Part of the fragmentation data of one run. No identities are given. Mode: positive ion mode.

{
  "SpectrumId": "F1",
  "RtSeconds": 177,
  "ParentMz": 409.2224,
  "peaks": [[84.0479, 214], [86.1008, 214], [104.0560, 220], [110.0772, 180], [126.0589, 130], [129.1044, 265], [132.0856, 132], [136.0774, 198], [141.1021, 149], [142.0683, 140], [145.0983, 297], [147.1144, 172], [156.0751, 195], [159.0943, 372], [170.0603, 711], [179.1505, 138], [182.0831, 217], [185.0925, 159], [188.0738, 130], [195.1114, 145], [197.1311, 156], [201.1254, 1000], [202.0840, 224], [202.1239, 234], [229.1184, 233], [240.1354, 142], [258.1533, 218], [286.1535, 137], [294.1442, 149], [302.1270, 129], [313.1553, 135], [358.1881, 215], [386.1767, 255], [387.2004, 203], [398.1641, 175], [403.6529, 200]]
}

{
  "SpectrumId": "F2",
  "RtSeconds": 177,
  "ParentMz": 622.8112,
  "peaks": [[129.1000, 123], [165.0889, 128], [166.0869, 247], [171.1128, 123], [173.0958, 141], [187.1079, 202], [203.1028, 1000], [204.1049, 156], [231.0818, 172], [263.1364, 128], [270.1839, 139], [283.1513, 148], [341.1658, 131], [343.1665, 128], [436.1893, 165], [443.2218, 152], [456.2087, 163], [464.7223, 212], [465.2248, 150], [465.7282, 226], [473.1891, 124], [498.2609, 126], [501.7963, 127], [503.2156, 151], [503.2772, 126], [507.2617, 190], [532.6318, 131], [544.5601, 146], [581.0282, 125], [582.3205, 134], [589.2328, 156], [590.2988, 128], [592.8991, 141], [619.3066, 179], [620.6693, 131], [621.3068, 292]]
}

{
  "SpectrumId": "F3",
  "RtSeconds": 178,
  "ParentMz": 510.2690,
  "peaks": [[84.0876, 216], [86.0995, 331], [102.0602, 268], [110.0746, 1000], [115.0511, 148], [116.0728, 893], [129.1030, 160], [130.0926, 171], [136.0777, 195], [155.0827, 213], [156.0832, 195], [159.0787, 263], [172.1100, 191], [175.1098, 244], [185.0932, 151], [201.1219, 161], [215.1388, 792], [217.0822, 165], [217.1219, 150], [223.1571, 171], [239.1187, 265], [251.1478, 310], [267.1090, 434], [275.1277, 198], [277.1148, 169], [279.0971, 183], [286.1430, 160], [293.1034, 165], [371.2132, 230], [387.1380, 150], [455.7447, 170], [480.2798, 158], [483.7604, 206], [507.4815, 209], [507.7289, 189], [508.7572, 162]]
}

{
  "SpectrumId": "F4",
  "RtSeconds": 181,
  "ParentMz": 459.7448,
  "peaks": [[86.1010, 229], [110.0733, 184], [118.0888, 256], [120.0809, 498], [129.1058, 1000], [130.0890, 337], [131.0911, 162], [132.1049, 293], [157.0952, 315], [169.1357, 173], [175.1091, 323], [185.0596, 230], [189.0895, 191], [197.1350, 173], [201.1254, 452], [202.1283, 183], [203.1023, 442], [212.1084, 189], [215.1416, 723], [216.1373, 279], [229.1209, 280], [229.1523, 451], [230.0773, 201], [231.1751, 162], [233.1536, 195], [240.1350, 258], [243.1325, 449], [247.1268, 184], [269.1205, 185], [272.1612, 834], [345.2235, 309], [359.1479, 164], [425.2453, 176], [441.2856, 234], [442.2807, 282], [458.2336, 162]]
}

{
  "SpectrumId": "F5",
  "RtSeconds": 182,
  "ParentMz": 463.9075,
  "peaks": [[87.0589, 137], [102.0600, 149], [110.0744, 754], [120.0805, 385], [129.1051, 406], [136.0803, 194], [157.0648, 213], [174.0822, 128], [175.1167, 141], [189.0826, 154], [199.0746, 165], [201.1219, 219], [215.1391, 1000], [216.1015, 209], [226.0838, 156], [227.1033, 199], [228.1351, 179], [244.1298, 179], [249.0965, 158], [249.1242, 126], [253.1653, 186], [257.1401, 146], [267.1075, 356], [310.1874, 167], [334.1830, 142], [341.2666, 137], [352.1974, 193], [353.1931, 126], [354.1716, 340], [354.6782, 138], [356.1459, 274], [382.2122, 123], [396.1564, 166], [424.1434, 156], [454.2396, 579], [455.2330, 144]]
}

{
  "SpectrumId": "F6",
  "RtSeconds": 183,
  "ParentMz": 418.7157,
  "peaks": [[86.0997, 267], [120.0830, 292], [129.1052, 484], [130.0682, 152], [132.0852, 166], [132.1029, 171], [136.0764, 627], [143.1274, 146], [150.0575, 154], [157.1372, 175], [159.0964, 149], [165.0531, 188], [166.0887, 143], [170.0650, 172], [171.1102, 200], [172.0731, 234], [173.0972, 149], [177.1046, 171], [178.1375, 202], [187.1085, 360], [187.1434, 1000], [188.1462, 307], [199.1053, 148], [200.1390, 169], [201.1259, 231], [213.0894, 155], [224.1366, 152], [226.1527, 196], [229.1191, 166], [244.1266, 262], [249.1434, 275], [284.1210, 167], [285.0845, 156], [305.1539, 229], [322.1807, 269], [354.2037, 175]]
}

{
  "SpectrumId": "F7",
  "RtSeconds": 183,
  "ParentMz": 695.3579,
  "peaks": [[110.0741, 41], [116.0719, 58], [215.1442, 118], [216.0936, 48], [311.6766, 40], [330.1489, 40], [332.1143, 59], [339.1634, 54], [352.1960, 53], [355.2023, 61], [359.2292, 50], [373.2070, 66], [383.2274, 43], [384.1852, 41], [436.2027, 40], [437.1945, 71], [452.2784, 38], [455.2237, 42], [481.2091, 156], [482.2129, 120], [515.2206, 43], [574.8199, 54], [588.2958, 122], [613.7601, 40], [618.6465, 46], [647.2934, 41], [649.7787, 45], [652.2675, 39], [660.9684, 40], [678.2890, 61], [687.3874, 47], [692.2983, 43], [692.3608, 77], [693.2829, 41], [693.3378, 76], [695.3552, 1000]]
}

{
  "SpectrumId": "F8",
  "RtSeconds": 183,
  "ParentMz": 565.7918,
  "peaks": [[86.1023, 121], [129.1041, 102], [136.0777, 136], [155.0921, 107], [188.1133, 122], [211.1227, 156], [216.1045, 107], [217.0850, 132], [226.1170, 349], [228.1349, 107], [229.1176, 127], [230.0872, 156], [239.1139, 277], [244.0970, 169], [260.2012, 128], [263.0970, 124], [263.1401, 170], [292.1346, 110], [320.1599, 124], [322.1450, 106], [329.1722, 134], [374.2414, 132], [386.1753, 102], [401.1285, 101], [401.1794, 131], [450.7253, 103], [499.2278, 106], [544.2534, 136], [549.2410, 151], [550.2351, 121], [554.3074, 112], [557.3001, 155], [560.2808, 127], [562.8070, 126], [563.2859, 281], [565.7946, 1000]]
}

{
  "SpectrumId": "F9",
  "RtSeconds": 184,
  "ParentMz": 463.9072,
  "peaks": [[86.0994, 144], [102.0575, 122], [104.0558, 134], [110.0732, 323], [112.0897, 144], [120.0843, 265], [130.0608, 121], [156.0803, 117], [157.0616, 116], [185.0910, 126], [197.1293, 128], [199.0732, 120], [201.1232, 229], [203.0926, 151], [215.1397, 1000], [216.0983, 205], [216.1407, 209], [221.1030, 298], [235.1070, 206], [239.1158, 221], [243.1366, 143], [249.1205, 120], [263.1388, 128], [265.1541, 140], [267.1129, 309], [352.1913, 211], [354.1659, 334], [356.1407, 202], [378.1365, 160], [396.1483, 146], [424.1417, 263], [437.2203, 162], [440.2997, 138], [454.2392, 449], [455.2422, 143], [461.7459, 223]]
}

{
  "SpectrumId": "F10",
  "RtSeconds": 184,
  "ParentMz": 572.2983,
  "peaks": [[86.1089, 161], [129.1029, 529], [173.0923, 133], [183.1450, 150], [203.1055, 452], [213.0869, 143], [215.1408, 223], [216.1381, 137], [229.1142, 133], [229.1546, 632], [231.0964, 1000], [232.1003, 145], [282.1540, 138], [313.1852, 420], [337.6835, 169], [407.7026, 137], [416.1925, 228], [416.6905, 197], [424.2203, 178], [442.2294, 799], [443.2500, 200], [447.1987, 143], [447.7088, 207], [455.7171, 212], [456.2071, 420], [456.7076, 275], [464.7163, 813], [465.2158, 667], [490.2866, 512], [507.2628, 824], [507.7587, 270], [521.2576, 222], [521.7639, 133], [525.2620, 162], [543.2773, 329], [572.3045, 356]]
}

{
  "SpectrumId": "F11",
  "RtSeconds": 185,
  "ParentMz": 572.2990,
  "peaks": [[129.1058, 253], [183.1491, 288], [185.0916, 248], [187.1079, 189], [203.1028, 975], [215.1379, 243], [217.1354, 226], [229.1544, 451], [230.1112, 408], [231.0961, 674], [245.0780, 163], [313.1847, 756], [337.6926, 283], [373.1691, 191], [388.1701, 156], [416.1941, 286], [442.2289, 875], [442.7564, 241], [455.7186, 214], [456.2030, 341], [456.7106, 231], [464.7166, 1000], [465.2247, 238], [465.7278, 162], [490.2820, 208], [498.2576, 156], [507.2651, 801], [507.7650, 402], [512.7449, 176], [521.2673, 291], [521.7740, 303], [525.2687, 288], [543.2678, 183], [569.3784, 168], [570.3754, 187], [572.2906, 330]]
}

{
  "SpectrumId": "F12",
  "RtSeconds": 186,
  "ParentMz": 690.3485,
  "peaks": [[120.0814, 55], [136.0822, 123], [155.0837, 60], [157.1005, 64], [157.1326, 120], [167.0805, 96], [170.1067, 75], [173.0951, 59], [185.0914, 256], [185.1272, 130], [201.1234, 80], [203.1444, 65], [215.1409, 67], [233.0927, 141], [251.1041, 277], [268.1321, 255], [286.1414, 65], [288.1442, 64], [310.1823, 84], [329.1843, 122], [339.1363, 64], [339.1660, 151], [387.2219, 57], [399.1688, 212], [413.1632, 84], [417.1733, 134], [435.1891, 1000], [436.1983, 135], [444.2775, 85], [488.2321, 56], [506.2216, 340], [506.2640, 79], [507.2295, 98], [688.3428, 86], [688.3839, 89], [690.3450, 366]]
}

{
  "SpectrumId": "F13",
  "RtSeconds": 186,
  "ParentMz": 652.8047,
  "peaks": [[87.0577, 74], [129.1049, 327], [152.0573, 114], [201.0940, 75], [201.1174, 100], [215.1190, 110], [226.1221, 106], [229.1181, 136], [229.1552, 94], [240.1052, 103], [243.1306, 100], [244.1274, 191], [258.1378, 82], [274.0939, 88], [276.1559, 154], [392.1889, 80], [407.6980, 98], [466.6756, 72], [480.2663, 76], [490.2943, 96], [515.9371, 80], [533.2424, 150], [535.7523, 72], [535.8025, 78], [548.2498, 106], [569.5896, 86], [579.2920, 94], [584.2438, 84], [592.7707, 80], [605.2154, 94], [622.2738, 74], [642.3257, 72], [649.2921, 102], [649.8768, 80], [651.2962, 193], [652.7999, 1000]]
}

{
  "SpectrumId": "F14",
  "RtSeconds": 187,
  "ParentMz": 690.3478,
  "peaks": [[141.1049, 69], [150.0617, 71], [157.0985, 89], [157.1392, 79], [185.0924, 215], [185.1266, 381], [189.0896, 118], [190.0528, 61], [199.1079, 57], [233.0951, 103], [244.0916, 63], [251.1057, 294], [255.1068, 60], [256.1291, 99], [256.1669, 113], [258.1474, 56], [268.1298, 201], [269.1334, 64], [286.1393, 172], [288.1518, 77], [302.1133, 76], [318.1275, 56], [320.1219, 64], [327.1357, 57], [338.1291, 92], [339.1653, 88], [357.1773, 65], [399.1706, 78], [417.1764, 61], [435.1890, 1000], [436.1954, 281], [437.1826, 67], [506.2253, 324], [507.2262, 66], [672.2939, 62], [690.3489, 191]]
}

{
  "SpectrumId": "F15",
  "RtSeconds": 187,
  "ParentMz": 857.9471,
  "peaks": [[187.1426, 38], [227.1389, 38], [230.0759, 31], [336.1730, 32], [366.1318, 31], [417.1590, 31], [439.2522, 37], [445.2167, 38], [458.3096, 50], [498.2836, 35], [552.2314, 34], [553.3231, 34], [554.7984, 35], [596.2014, 36], [634.2130, 44], [639.3091, 31], [668.3911, 31], [670.2920, 55], [744.3631, 31], [754.0379, 34], [756.2532, 31], [761.4160, 33], [792.8968, 36], [800.4007, 34], [811.4879, 38], [824.3170, 39], [835.2895, 42], [840.8136, 42], [849.0331, 34], [854.4013, 37], [854.4795, 64], [854.9021, 38], [855.4495, 61], [856.3639, 62], [856.4268, 34], [857.9391, 1000]]
}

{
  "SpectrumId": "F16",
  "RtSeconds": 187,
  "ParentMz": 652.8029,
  "peaks": [[102.0555, 56], [129.1051, 132], [147.1157, 62], [185.0928, 52], [201.0852, 40], [226.1200, 38], [229.1216, 64], [229.1494, 55], [231.0920, 37], [244.1326, 66], [258.1419, 87], [263.1341, 44], [272.1739, 45], [276.1588, 79], [279.0953, 41], [302.1997, 43], [337.1034, 40], [355.1606, 51], [372.1775, 49], [389.2298, 101], [396.6951, 37], [421.1311, 37], [424.2196, 89], [426.6729, 37], [437.0994, 37], [504.2819, 48], [508.2689, 43], [559.2315, 41], [643.7946, 39], [647.3568, 42], [649.3124, 100], [649.3655, 39], [650.2979, 51], [650.3469, 106], [651.2813, 92], [652.8019, 1000]]
}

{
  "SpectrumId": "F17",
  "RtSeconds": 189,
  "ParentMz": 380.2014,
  "peaks": [[84.0840, 111], [86.1001, 267], [104.0571, 162], [110.0734, 107], [115.0959, 115], [120.0825, 275], [121.0863, 108], [129.1067, 340], [136.0792, 193], [141.1061, 350], [151.0751, 107], [156.1010, 135], [166.0955, 128], [171.0759, 258], [173.1319, 170], [175.0882, 106], [178.1393, 100], [179.1432, 116], [182.1337, 98], [183.1166, 115], [184.1520, 99], [185.0954, 216], [187.1105, 110], [187.1505, 147], [195.1098, 117], [201.1246, 1000], [215.1423, 169], [229.1154, 188], [235.1105, 607], [240.1382, 180], [265.1448, 98], [283.1376, 135], [285.1757, 105], [312.1310, 113], [340.1490, 132], [358.6980, 114]]
}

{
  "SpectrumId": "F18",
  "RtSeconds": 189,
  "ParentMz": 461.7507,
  "peaks": [[84.0848, 140], [102.0594, 212], [118.0854, 120], [120.0832, 168], [129.1027, 269], [136.0801, 435], [150.0571, 174], [165.0529, 192], [166.0863, 220], [173.1278, 222], [182.0809, 294], [185.1284, 282], [187.1066, 181], [187.1442, 171], [188.0676, 135], [201.1250, 424], [215.1391, 399], [217.0799, 267], [228.1328, 267], [229.1183, 363], [231.0995, 142], [233.1502, 221], [243.1373, 155], [247.1058, 144], [261.0898, 231], [263.1373, 218], [299.7062, 214], [323.1870, 141], [330.1650, 257], [349.1899, 128], [357.2235, 350], [371.2132, 214], [404.2327, 180], [439.2530, 150], [459.3113, 144], [461.7533, 1000]]
}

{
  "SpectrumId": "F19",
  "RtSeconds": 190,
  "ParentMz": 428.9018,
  "peaks": [[84.0848, 295], [101.0734, 287], [110.0726, 231], [120.0863, 252], [124.0874, 218], [126.0576, 130], [129.1034, 866], [132.1061, 143], [133.0614, 342], [136.0778, 265], [143.1198, 237], [150.0605, 125], [157.1321, 126], [158.0934, 260], [173.1284, 727], [181.1022, 121], [183.1144, 134], [186.0899, 159], [187.0917, 147], [187.1408, 286], [197.1292, 213], [201.1232, 439], [203.1012, 130], [212.1415, 132], [215.1378, 1000], [216.1421, 239], [219.1348, 133], [229.1534, 849], [230.1556, 309], [231.1227, 144], [240.1298, 121], [267.1521, 137], [296.1651, 147], [358.2025, 141], [363.1409, 134], [381.2176, 136]]
}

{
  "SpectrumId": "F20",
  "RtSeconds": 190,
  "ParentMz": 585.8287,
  "peaks": [[84.0861, 84], [110.0761, 132], [116.0734, 113], [129.1062, 628], [136.0774, 193], [159.0776, 106], [173.0941, 104], [201.1267, 137], [203.1528, 84], [204.1130, 121], [215.1430, 135], [226.1145, 84], [229.1169, 191], [230.0850, 102], [243.1638, 115], [247.1438, 142], [248.1417, 129], [274.1031, 91], [292.1574, 284], [294.1881, 131], [312.1858, 84], [316.1516, 141], [356.1922, 98], [357.1761, 126], [371.1951, 82], [403.2142, 144], [426.1919, 91], [434.2276, 142], [440.2512, 97], [476.7649, 111], [477.2666, 132], [583.2856, 163], [583.3723, 146], [584.2238, 158], [584.2890, 102], [585.8290, 1000]]
}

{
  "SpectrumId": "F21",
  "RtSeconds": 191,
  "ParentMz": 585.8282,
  "peaks": [[102.0554, 76], [129.1048, 359], [136.0766, 183], [183.0728, 65], [215.1388, 87], [219.0861, 69], [219.1446, 61], [229.1566, 234], [244.1690, 68], [258.1437, 67], [274.1526, 66], [292.1689, 145], [329.1724, 80], [345.1523, 82], [358.1573, 65], [372.1874, 70], [391.7256, 65], [400.2029, 69], [402.2158, 63], [440.2190, 67], [440.2486, 105], [447.7202, 70], [458.2201, 67], [476.7662, 105], [477.2615, 86], [493.8657, 78], [526.3036, 265], [548.2751, 81], [577.3306, 62], [577.8093, 77], [583.2704, 67], [583.3420, 76], [583.6141, 71], [584.2753, 110], [584.3167, 102], [585.8281, 1000]]
}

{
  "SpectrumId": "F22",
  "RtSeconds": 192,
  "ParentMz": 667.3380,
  "peaks": [[133.1029, 71], [143.1211, 70], [159.0944, 92], [172.0706, 84], [183.1455, 78], [200.1060, 67], [201.1371, 80], [213.0872, 242], [227.1054, 72], [230.1138, 1000], [231.1154, 149], [243.1380, 82], [244.0948, 74], [268.1675, 127], [293.1058, 112], [295.1773, 79], [297.1558, 479], [325.1493, 268], [326.1560, 74], [327.1657, 82], [343.2038, 87], [360.1917, 91], [410.2462, 96], [417.1959, 85], [438.2354, 70], [439.2328, 69], [444.1582, 85], [448.2507, 71], [457.2125, 69], [570.3775, 70], [581.1777, 71], [641.3069, 107], [649.3465, 100], [664.3616, 135], [664.8607, 70], [665.3567, 128]]
}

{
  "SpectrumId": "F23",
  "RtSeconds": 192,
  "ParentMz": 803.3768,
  "peaks": [[185.0910, 235], [201.1290, 134], [245.0746, 108], [280.1600, 123], [298.1763, 185], [311.1363, 262], [327.2087, 144], [329.1466, 242], [337.1821, 268], [355.1948, 142], [371.1198, 143], [396.2144, 112], [408.1565, 168], [414.2273, 114], [415.2554, 710], [416.2561, 222], [424.2155, 299], [442.2265, 123], [472.2735, 387], [473.2812, 113], [486.1846, 150], [539.2507, 104], [555.2036, 386], [559.3057, 387], [573.2120, 239], [574.2236, 115], [640.2929, 283], [650.2730, 181], [659.3099, 170], [668.2867, 854], [669.2840, 300], [686.3029, 515], [687.3026, 129], [785.3806, 206], [786.3783, 140], [803.3712, 1000]]
}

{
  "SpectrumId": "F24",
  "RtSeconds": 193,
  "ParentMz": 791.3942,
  "peaks": [[129.1026, 38], [173.1166, 30], [185.0934, 62], [191.0625, 30], [228.1308, 55], [233.1017, 43], [241.1634, 32], [243.1304, 72], [251.1070, 118], [280.1473, 34], [286.1377, 72], [286.1748, 299], [287.1761, 38], [313.1551, 39], [318.1189, 31], [342.1968, 38], [357.2145, 121], [358.2150, 37], [400.1602, 31], [417.1805, 44], [435.1917, 1000], [435.2957, 33], [436.1912, 140], [437.1847, 57], [470.2631, 34], [475.2112, 40], [488.2136, 34], [506.2303, 128], [507.2282, 61], [541.3036, 30], [592.8012, 37], [624.3203, 53], [642.3489, 53], [710.3387, 32], [774.3932, 39], [791.3940, 240]]
}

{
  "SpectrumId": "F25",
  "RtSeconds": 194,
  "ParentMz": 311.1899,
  "peaks": [[83.0624, 52], [84.0843, 58], [86.1002, 295], [93.0480, 41], [110.0732, 934], [111.0762, 59], [119.0555, 41], [120.0804, 105], [129.1009, 88], [136.0911, 145], [137.0913, 36], [138.0687, 120], [147.1136, 43], [157.1137, 37], [157.1344, 277], [162.1040, 295], [164.0828, 57], [166.0623, 475], [167.0670, 102], [181.1095, 334], [182.1077, 80], [185.1071, 41], [190.0979, 39], [191.0930, 43], [193.1352, 40], [207.1258, 277], [209.1031, 392], [217.1148, 55], [219.0842, 45], [227.1126, 92], [235.1198, 1000], [236.1203, 237], [237.0952, 63], [242.1991, 42], [304.1743, 59], [306.1544, 139]]
}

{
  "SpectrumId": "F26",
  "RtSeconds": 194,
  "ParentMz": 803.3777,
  "peaks": [[185.0922, 112], [215.1353, 146], [231.1722, 98], [242.1178, 103], [280.1618, 108], [311.1299, 215], [327.1953, 100], [337.1883, 113], [355.2010, 178], [371.1191, 172], [389.1272, 113], [397.2374, 151], [415.2565, 895], [416.2563, 144], [424.2142, 302], [442.2278, 104], [454.2611, 97], [468.1690, 95], [472.2743, 506], [537.2061, 146], [539.2479, 112], [555.2021, 301], [559.3099, 252], [560.3087, 128], [573.2135, 423], [574.2173, 101], [640.2914, 94], [650.2758, 230], [658.3135, 191], [668.2835, 840], [669.2877, 349], [686.2997, 563], [687.3026, 228], [785.3598, 189], [786.3928, 95], [803.3770, 1000]]
}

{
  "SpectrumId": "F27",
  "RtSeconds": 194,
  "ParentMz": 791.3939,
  "peaks": [[173.0916, 44], [185.0922, 45], [195.1115, 47], [215.1369, 70], [225.1059, 43], [244.1070, 44], [244.1340, 44], [251.1060, 143], [252.1105, 43], [268.1284, 83], [286.1763, 212], [287.1766, 64], [300.1509, 54], [329.2182, 61], [338.1469, 67], [357.2133, 162], [358.1998, 42], [392.2240, 47], [414.2520, 44], [417.1760, 47], [435.1888, 1000], [436.1934, 171], [436.2451, 44], [506.2264, 224], [507.2471, 56], [530.1949, 51], [541.3004, 42], [589.2596, 41], [619.3161, 66], [642.2701, 45], [655.2958, 42], [672.7875, 44], [773.3958, 41], [789.3599, 53], [789.4088, 43], [791.3952, 174]]
}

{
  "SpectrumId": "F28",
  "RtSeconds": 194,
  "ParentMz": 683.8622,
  "peaks": [[129.1028, 127], [155.0867, 49], [215.1403, 70], [229.1547, 143], [233.1473, 86], [286.1761, 55], [318.1784, 46], [343.1651, 40], [362.1892, 40], [392.1963, 41], [393.1427, 54], [409.1792, 43], [436.1920, 39], [440.2089, 39], [456.1707, 101], [465.2213, 66], [483.2238, 62], [484.2115, 46], [527.2376, 47], [553.2578, 61], [554.2237, 40], [579.7869, 42], [590.6729, 40], [609.8041, 65], [613.3195, 43], [636.3001, 40], [648.3363, 40], [650.9790, 41], [661.8716, 52], [674.3725, 105], [675.3662, 51], [675.4025, 55], [676.3201, 53], [681.3514, 73], [682.3107, 55], [683.8619, 1000]]
}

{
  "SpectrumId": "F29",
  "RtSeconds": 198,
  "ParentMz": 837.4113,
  "peaks": [[136.0784, 124], [201.1227, 171], [229.1552, 146], [245.0692, 103], [267.1328, 130], [306.1468, 247], [323.1708, 139], [345.1661, 186], [369.1853, 146], [399.1812, 104], [413.1683, 160], [415.1934, 134], [442.2328, 101], [470.2410, 101], [474.2080, 97], [498.2314, 113], [515.2361, 176], [553.2728, 109], [573.2779, 268], [574.2902, 126], [606.2947, 135], [611.3068, 162], [623.2805, 209], [629.3196, 227], [655.3538, 109], [672.3255, 98], [720.3546, 145], [757.3609, 99], [794.4011, 280], [795.4066, 155], [802.8797, 99], [817.4006, 110], [820.3668, 205], [821.3732, 98], [834.4166, 118], [837.4154, 1000]]
}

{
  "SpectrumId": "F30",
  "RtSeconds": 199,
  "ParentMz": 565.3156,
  "peaks": [[120.0823, 203], [127.0899, 65], [130.0650, 81], [136.0820, 65], [182.0781, 67], [187.1102, 114], [201.1246, 79], [203.0998, 101], [213.0903, 88], [215.1406, 94], [226.1601, 69], [229.1528, 95], [233.1504, 97], [240.1411, 65], [249.1273, 65], [249.1580, 90], [265.0832, 67], [272.1610, 90], [279.1304, 77], [289.1837, 73], [301.1129, 86], [303.1692, 65], [385.2112, 69], [392.1860, 65], [449.2345, 68], [449.7437, 82], [472.1531, 65], [483.7967, 61], [506.2791, 76], [514.8080, 67], [520.2699, 61], [522.2950, 90], [557.8002, 113], [563.2872, 88], [563.3395, 104], [565.3181, 1000]]
}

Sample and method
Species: Homo sapiens
MS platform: maXis
Extract: ethyl acetate and methanol
Clinical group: cystic fibrosis
Material: sputum
Method: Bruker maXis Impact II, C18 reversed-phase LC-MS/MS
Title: Longitudinal CF Sputum Samples
Accession: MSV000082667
